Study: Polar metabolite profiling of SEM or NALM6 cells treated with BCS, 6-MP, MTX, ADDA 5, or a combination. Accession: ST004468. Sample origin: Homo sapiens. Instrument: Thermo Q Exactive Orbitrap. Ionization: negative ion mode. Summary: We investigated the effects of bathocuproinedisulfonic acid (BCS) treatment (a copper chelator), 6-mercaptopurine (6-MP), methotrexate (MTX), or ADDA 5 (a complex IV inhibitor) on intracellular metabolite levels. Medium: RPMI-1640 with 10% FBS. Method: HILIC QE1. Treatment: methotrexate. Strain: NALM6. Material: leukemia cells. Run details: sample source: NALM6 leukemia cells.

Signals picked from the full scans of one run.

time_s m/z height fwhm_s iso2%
237 168.046 3.4e6 10 -
237 395.008 3.2e6 11 -
237 212.018 2.8e6 10 -
237 153.989 2.8e6 8 -
237 353.975 2.6e6 5 -
237 111.990 1.9e6 10 -
237 94.996 1.7e6 10 -
237 244.008 1.5e6 10 -
238 306.971 2.9e6 5 -
238 207.982 4.9e6 10 -
238 278.984 4.9e6 7 -
238 256.974 3.6e6 6 -
238 243.991 2.3e6 6 -
238 241.974 2.3e6 4 -
238 220.974 2.1e6 4 -
238 129.019 2.1e6 10 -
238 275.014 1.7e6 5 -
239 261.671 2.4e6 13 -
239 261.663 2.0e6 11 -
243 262.979 2.3e6 7 -
243 91.727 2.1e6 14 -
243 233.987 1.8e6 3 -
244 307.003 3.1e6 10 -
245 257.955 6.7e6 5 -
245 185.969 6.5e6 11 -
245 229.959 5.7e6 7 -
245 134.007 5.6e6 16 -
245 154.963 5.2e6 11 -
245 177.979 5.1e6 17 -
245 394.915 4.1e6 5 -
245 395.008 3.5e6 11 -
245 256.974 3.5e6 5 -
245 258.012 3.4e6 5 -
245 226.009 3.4e6 4 -
245 126.986 3.0e6 10 -
245 184.023 3.0e6 10 -
245 395.023 2.8e6 4 -
245 277.990 2.7e6 8 -
245 229.016 2.6e6 8 -
245 277.944 2.5e6 8 -
245 244.008 2.1e6 3 -
245 305.979 2.0e6 6 -
245 263.971 1.9e6 3 -
245 128.035 1.6e6 6 -
245 302.015 1.5e6 3 -
245 230.995 1.5e6 17 -
245 306.951 1.2e6 6 -
245 278.998 1.1e6 6 -
246 322.980 8.0e5 6 -
246 345.002 6.2e5 8 -
246 258.004 7.3e6 10 -
246 154.985 6.9e6 17 -
246 228.997 5.6e6 7 -
246 82.996 5.6e6 17 -
246 260.969 5.2e6 12 -
246 307.004 4.9e6 8 -
246 184.961 4.5e6 8 -
246 208.974 4.2e6 13 -
246 212.018 3.2e6 11 -
246 258.090 3.1e6 11 -
246 220.974 2.4e6 10 -
246 262.983 2.3e6 6 -
246 395.172 1.9e6 19 -
246 237.977 1.6e6 6 -
248 197.977 4.4e6 17 -
248 123.986 3.3e6 10 -
248 200.013 3.1e6 17 -
248 168.045 2.8e6 8 -
248 153.989 2.6e6 6 -
248 84.975 2.1e6 6 -
248 364.992 1.7e6 9 -
249 138.002 5.6e6 10 -
249 335.017 3.4e6 7 -
249 259.970 3.1e6 7 -
249 139.023 2.1e6 11 -
250 416.947 1.5e6 10 -
251 87.997 6.2e6 10 -
251 153.993 5.8e6 5 -
251 201.021 5.5e6 17 -
251 398.956 5.2e6 6 -
251 174.002 4.7e6 33 -
251 87.995 3.6e6 13 -
251 154.997 2.5e6 6 -
251 241.974 2.2e6 14 -
251 395.178 2.0e6 5 -
251 394.760 1.6e6 5 -
251 170.980 1.5e6 6 -
252 275.973 7.5e6 13 -
252 153.992 6.8e6 13 -
252 232.986 2.5e6 4 -
255 426.955 1.1e6 6 -
256 307.000 4.5e6 6 -
256 225.997 4.4e6 19 -
256 129.019 3.7e6 19 -
256 78.906 3.4e6 6 -
256 309.993 1.1e6 6 -
257 382.965 5.0e6 11 -
257 626.953 2.5e6 25 -
257 153.993 6.4e6 6 -
257 98.743 5.8e6 17 -
257 258.977 4.0e6 5 -
257 184.023 4.0e6 5 -
257 192.979 3.9e6 8 -
257 164.018 3.3e6 10 -
257 189.979 2.9e6 8 -
257 228.008 2.7e6 5 -
257 154.994 2.2e6 6 -
257 140.990 1.9e6 13 -
257 130.087 1.4e6 6 -
257 198.015 1.3e6 6 -
257 140.051 1.2e6 6 -
259 321.985 5.9e6 5 -
259 307.004 5.7e6 10 -
259 277.944 4.5e6 5 -
259 306.971 4.2e6 5 -
259 244.008 1.1e6 6 -
260 230.995 2.1e6 6 -
262 410.960 2.5e6 14 -
262 395.053 8.8e5 9 -
262 259.963 1.8e6 10 -
262 274.001 1.5e6 4 -
263 257.874 2.2e6 11 -
263 221.982 1.2e6 8 -
264 257.952 3.0e6 6 -
264 167.005 2.9e6 14 -
264 241.974 2.8e6 8 -
264 169.996 2.2e6 10 -
264 138.968 1.3e6 6 -
265 641.945 6.9e6 16 -
265 352.981 4.2e6 3 -
265 87.996 3.9e6 10 -
265 243.985 3.2e6 8 -
265 214.995 2.5e6 10 -
265 217.982 2.1e6 6 -
267 189.992 7.3e6 35 -
267 234.985 6.1e6 8 -
267 257.870 5.1e6 13 -
267 208.974 4.2e6 18 -
267 164.989 4.2e6 21 -
267 205.974 3.7e6 21 -
267 247.978 3.4e6 14 -
267 258.095 3.0e6 6 -
267 258.024 2.2e6 4 -
267 201.997 2.1e6 16 -
267 92.998 1.5e6 6 -
268 306.971 2.3e6 6 -
268 233.977 4.1e6 6 -
268 139.985 3.8e6 16 -
268 394.753 2.5e6 27 -
268 310.978 2.0e6 6 -
268 182.010 2.0e6 8 -
268 396.934 1.7e6 7 -
270 155.976 5.6e6 21 -
270 198.002 4.2e6 14 -
270 123.986 2.9e6 21 -
270 124.987 1.7e6 6 -
270 274.001 1.6e6 5 -
270 395.023 1.3e6 8 -
270 416.947 6.9e5 8 -
271 366.971 8.0e5 5 -
272 135.986 7.3e6 22 -
272 207.983 6.3e6 14 -
272 138.002 6.3e6 6 -
272 206.990 6.0e6 16 -
272 257.960 5.3e6 5 -
272 82.996 4.9e6 13 -
272 214.987 4.7e6 33 -
272 257.873 3.9e6 5 -
272 173.007 3.4e6 16 -
272 138.991 3.4e6 11 -
272 212.018 3.1e6 8 -
272 168.046 3.0e6 14 -
272 176.984 2.7e6 16 -
272 84.975 2.6e6 8 -
272 229.016 2.4e6 6 -
272 286.972 1.8e6 7 -
272 94.996 1.8e6 6 -
272 237.977 1.8e6 10 -
272 244.008 1.3e6 8 -
273 140.990 2.0e6 8 -
273 221.982 8.6e5 8 -
273 246.970 7.2e5 10 -
275 87.996 6.7e6 11 -
275 229.959 5.4e6 13 -
275 278.984 4.8e6 4 -
275 154.997 3.6e6 22 -
275 243.990 2.4e6 5 -
275 395.941 2.4e6 5 -
275 228.008 2.2e6 15 -
275 263.972 2.0e6 4 -
275 242.005 1.4e6 4 -
275 257.934 1.3e6 8 -
275 230.995 1.3e6 5 -
275 586.994 9.7e5 14 -
275 303.007 6.6e5 6 -
276 321.985 4.1e6 8 -
276 257.871 3.4e6 6 -
276 260.003 1.5e6 3 -
276 345.002 1.3e6 6 -
278 91.728 2.3e6 14 -
